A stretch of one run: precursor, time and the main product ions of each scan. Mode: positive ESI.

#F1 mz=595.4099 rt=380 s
[104.133, 29%]
[232.021, 34%]
[247.043, 31%]
[299.091, 28%]
[301.081, 29%]
[331.298, 35%]
[344.196, 30%]
[369.321, 32%]
[387.354, 29%]
[388.742, 28%]
[409.341, 29%]
[535.355, 29%]
[537.485, 31%]
[595.406, 100%]

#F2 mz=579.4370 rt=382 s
[223.211, 6%]
[231.054, 12%]
[249.072, 16%]
[253.188, 6%]
[341.148, 6%]
[353.361, 100%]
[354.364, 20%]
[355.362, 15%]
[380.284, 6%]
[391.376, 6%]
[395.384, 6%]
[481.426, 7%]
[483.330, 7%]
[577.550, 7%]

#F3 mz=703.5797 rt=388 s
[193.128, 35%]
[237.173, 29%]
[253.166, 29%]
[335.328, 26%]
[401.139, 31%]
[408.415, 28%]
[409.256, 26%]
[455.781, 28%]
[479.008, 33%]
[526.503, 27%]
[575.671, 35%]
[577.942, 30%]
[584.376, 27%]
[703.583, 100%]

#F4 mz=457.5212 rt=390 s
[116.100, 100%]
[129.131, 76%]
[135.155, 38%]
[137.097, 42%]
[173.059, 48%]
[177.134, 44%]
[182.956, 39%]
[230.188, 38%]
[242.271, 38%]
[263.240, 38%]
[349.270, 43%]
[398.435, 65%]
[413.354, 39%]
[457.522, 90%]

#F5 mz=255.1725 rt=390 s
[89.059, 78%]
[95.114, 83%]
[123.070, 81%]
[127.074, 78%]
[132.134, 98%]
[138.005, 81%]
[139.146, 79%]
[150.990, 91%]
[151.190, 84%]
[156.149, 97%]
[175.034, 84%]
[185.959, 78%]
[194.056, 100%]
[211.202, 88%]

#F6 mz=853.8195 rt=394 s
[104.135, 21%]
[134.026, 23%]
[135.084, 23%]
[401.350, 30%]
[409.421, 22%]
[450.374, 25%]
[457.375, 30%]
[695.385, 21%]
[704.886, 24%]
[731.874, 25%]
[747.671, 25%]
[851.645, 23%]
[853.813, 100%]
[853.825, 63%]

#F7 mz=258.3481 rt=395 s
[78.021, 23%]
[101.975, 21%]
[109.127, 21%]
[125.003, 25%]
[136.962, 23%]
[154.960, 22%]
[160.172, 22%]
[162.160, 25%]
[171.148, 57%]
[172.155, 28%]
[183.021, 27%]
[184.157, 45%]
[195.119, 22%]
[256.272, 100%]

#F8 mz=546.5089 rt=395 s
[104.134, 33%]
[105.139, 11%]
[174.082, 11%]
[184.123, 100%]
[185.130, 18%]
[279.230, 12%]
[293.329, 11%]
[304.282, 16%]
[304.290, 23%]
[311.103, 12%]
[431.066, 11%]
[457.422, 12%]
[487.449, 15%]
[528.483, 13%]

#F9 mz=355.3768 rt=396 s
[99.089, 73%]
[105.096, 78%]
[107.116, 70%]
[109.134, 70%]
[113.843, 87%]
[119.112, 78%]
[123.154, 87%]
[136.090, 78%]
[150.127, 82%]
[154.087, 83%]
[161.178, 73%]
[233.263, 100%]
[253.150, 75%]
[268.019, 77%]

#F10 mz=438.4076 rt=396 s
[123.147, 23%]
[173.122, 23%]
[189.031, 23%]
[201.982, 24%]
[238.232, 25%]
[251.194, 24%]
[260.014, 23%]
[355.345, 25%]
[356.419, 23%]
[388.460, 23%]
[391.331, 27%]
[415.120, 23%]
[431.876, 23%]
[438.412, 100%]

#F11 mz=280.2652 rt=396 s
[97.037, 19%]
[110.104, 17%]
[113.022, 14%]
[115.116, 16%]
[123.043, 19%]
[144.018, 16%]
[149.064, 14%]
[150.127, 26%]
[154.119, 16%]
[168.965, 16%]
[175.097, 14%]
[195.142, 40%]
[224.189, 100%]
[280.263, 57%]

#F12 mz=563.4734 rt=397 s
[135.061, 25%]
[135.158, 28%]
[153.087, 26%]
[195.097, 24%]
[237.173, 26%]
[317.238, 25%]
[338.148, 25%]
[340.385, 25%]
[400.991, 25%]
[448.927, 30%]
[471.406, 25%]
[492.033, 29%]
[547.652, 26%]
[563.467, 100%]

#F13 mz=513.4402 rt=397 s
[132.138, 23%]
[181.087, 25%]
[184.124, 27%]
[195.013, 28%]
[289.192, 24%]
[339.075, 24%]
[344.288, 28%]
[345.175, 24%]
[377.317, 25%]
[383.100, 27%]
[427.342, 25%]
[449.285, 23%]
[510.680, 24%]
[513.443, 100%]

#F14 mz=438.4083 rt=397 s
[65.891, 22%]
[95.112, 21%]
[207.146, 21%]
[269.252, 21%]
[275.718, 22%]
[312.931, 21%]
[336.284, 20%]
[344.159, 25%]
[368.247, 22%]
[373.133, 20%]
[382.353, 30%]
[388.263, 24%]
[392.961, 21%]
[438.409, 100%]

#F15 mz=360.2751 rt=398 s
[135.153, 47%]
[147.067, 100%]
[154.087, 44%]
[183.048, 45%]
[209.061, 48%]
[219.104, 55%]
[237.134, 56%]
[247.234, 54%]
[279.223, 60%]
[279.732, 44%]
[283.188, 52%]
[294.261, 48%]
[308.996, 46%]
[331.172, 46%]

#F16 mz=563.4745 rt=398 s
[104.132, 16%]
[123.068, 9%]
[127.077, 12%]
[145.090, 11%]
[163.812, 11%]
[189.135, 11%]
[335.281, 10%]
[341.384, 9%]
[372.288, 9%]
[378.009, 10%]
[402.356, 11%]
[465.903, 10%]
[516.463, 13%]
[563.474, 100%]

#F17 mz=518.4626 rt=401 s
[59.023, 29%]
[104.133, 69%]
[147.024, 45%]
[184.122, 100%]
[189.217, 30%]
[229.065, 31%]
[236.206, 33%]
[245.289, 44%]
[263.312, 78%]
[433.419, 52%]
[459.367, 63%]
[486.424, 32%]
[504.498, 29%]
[516.354, 37%]

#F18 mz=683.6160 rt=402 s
[159.010, 73%]
[227.014, 58%]
[227.271, 61%]
[319.303, 100%]
[319.330, 72%]
[321.221, 58%]
[361.260, 80%]
[371.321, 61%]
[386.374, 95%]
[407.304, 61%]
[411.324, 70%]
[440.920, 64%]
[493.385, 62%]
[662.858, 77%]

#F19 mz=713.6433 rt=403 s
[209.139, 12%]
[210.209, 13%]
[255.200, 13%]
[277.191, 12%]
[285.215, 12%]
[377.332, 12%]
[391.274, 11%]
[411.276, 14%]
[454.108, 12%]
[475.702, 12%]
[496.152, 12%]
[621.592, 11%]
[670.264, 15%]
[713.640, 100%]

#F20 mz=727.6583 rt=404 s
[294.220, 11%]
[357.321, 9%]
[362.316, 9%]
[362.347, 11%]
[375.354, 9%]
[386.360, 15%]
[406.382, 12%]
[409.325, 9%]
[508.730, 11%]
[645.392, 9%]
[667.366, 9%]
[669.615, 11%]
[679.400, 10%]
[727.656, 100%]

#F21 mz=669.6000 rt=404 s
[93.092, 27%]
[277.237, 45%]
[289.209, 32%]
[289.239, 25%]
[321.278, 25%]
[397.210, 27%]
[416.362, 26%]
[463.380, 25%]
[562.952, 28%]
[581.195, 27%]
[601.421, 52%]
[602.434, 40%]
[603.437, 38%]
[669.597, 100%]

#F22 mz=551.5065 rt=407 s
[119.114, 11%]
[147.159, 13%]
[184.124, 20%]
[197.174, 12%]
[260.731, 11%]
[268.232, 11%]
[315.694, 13%]
[348.330, 16%]
[357.107, 16%]
[361.366, 13%]
[483.308, 12%]
[515.319, 12%]
[549.545, 11%]
[551.503, 100%]

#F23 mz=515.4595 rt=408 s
[93.048, 7%]
[104.135, 12%]
[157.007, 10%]
[266.733, 7%]
[291.016, 8%]
[315.284, 8%]
[345.346, 6%]
[374.180, 9%]
[452.487, 6%]
[455.428, 6%]
[485.324, 10%]
[492.687, 7%]
[501.991, 7%]
[515.458, 100%]

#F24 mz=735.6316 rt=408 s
[104.133, 17%]
[155.128, 12%]
[295.218, 12%]
[341.245, 12%]
[375.308, 21%]
[386.376, 12%]
[386.384, 14%]
[400.346, 12%]
[466.320, 13%]
[513.937, 12%]
[567.348, 12%]
[604.002, 14%]
[693.323, 13%]
[735.630, 100%]

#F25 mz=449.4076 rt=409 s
[111.107, 20%]
[111.145, 17%]
[113.026, 28%]
[149.107, 19%]
[151.185, 18%]
[155.122, 17%]
[183.083, 17%]
[310.205, 18%]
[328.208, 17%]
[335.347, 19%]
[350.272, 21%]
[389.347, 20%]
[435.321, 18%]
[449.406, 100%]

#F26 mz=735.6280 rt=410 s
[287.242, 40%]
[305.229, 41%]
[351.323, 47%]
[362.263, 49%]
[375.350, 45%]
[416.382, 40%]
[423.475, 41%]
[489.419, 53%]
[511.301, 44%]
[524.423, 44%]
[524.473, 50%]
[602.471, 42%]
[733.604, 53%]
[735.624, 100%]

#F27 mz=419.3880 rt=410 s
[101.975, 18%]
[107.115, 21%]
[113.128, 18%]
[127.045, 19%]
[230.995, 18%]
[260.721, 22%]
[319.024, 24%]
[321.232, 47%]
[323.748, 21%]
[361.283, 18%]
[362.074, 21%]
[386.215, 20%]
[417.374, 21%]
[419.389, 100%]

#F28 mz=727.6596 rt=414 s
[307.103, 20%]
[363.302, 24%]
[365.231, 37%]
[366.236, 32%]
[385.300, 21%]
[386.362, 40%]
[392.349, 33%]
[392.416, 22%]
[417.305, 22%]
[480.385, 22%]
[485.358, 23%]
[563.363, 24%]
[629.432, 20%]
[727.652, 100%]

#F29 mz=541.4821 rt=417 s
[117.118, 11%]
[120.125, 9%]
[157.071, 7%]
[233.144, 8%]
[270.996, 10%]
[276.201, 9%]
[288.191, 7%]
[301.233, 7%]
[302.059, 7%]
[305.709, 9%]
[307.302, 7%]
[341.248, 8%]
[413.698, 8%]
[541.481, 100%]

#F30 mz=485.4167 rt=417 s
[100.994, 7%]
[151.153, 6%]
[155.046, 27%]
[173.065, 11%]
[185.168, 6%]
[310.229, 7%]
[313.356, 100%]
[314.360, 18%]
[341.381, 6%]
[413.289, 6%]
[419.165, 8%]
[419.385, 7%]
[427.857, 6%]
[460.337, 8%]

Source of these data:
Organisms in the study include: Acropora, Porites
Instrument: maXis
Sample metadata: method: maXis qTOF positive mode; transect sample: D; material: coral or algae tissue disc; setting: Malden island; extract: 70% methanol
Title: Southern Line Islands Coral Interactions metabolome
MassIVE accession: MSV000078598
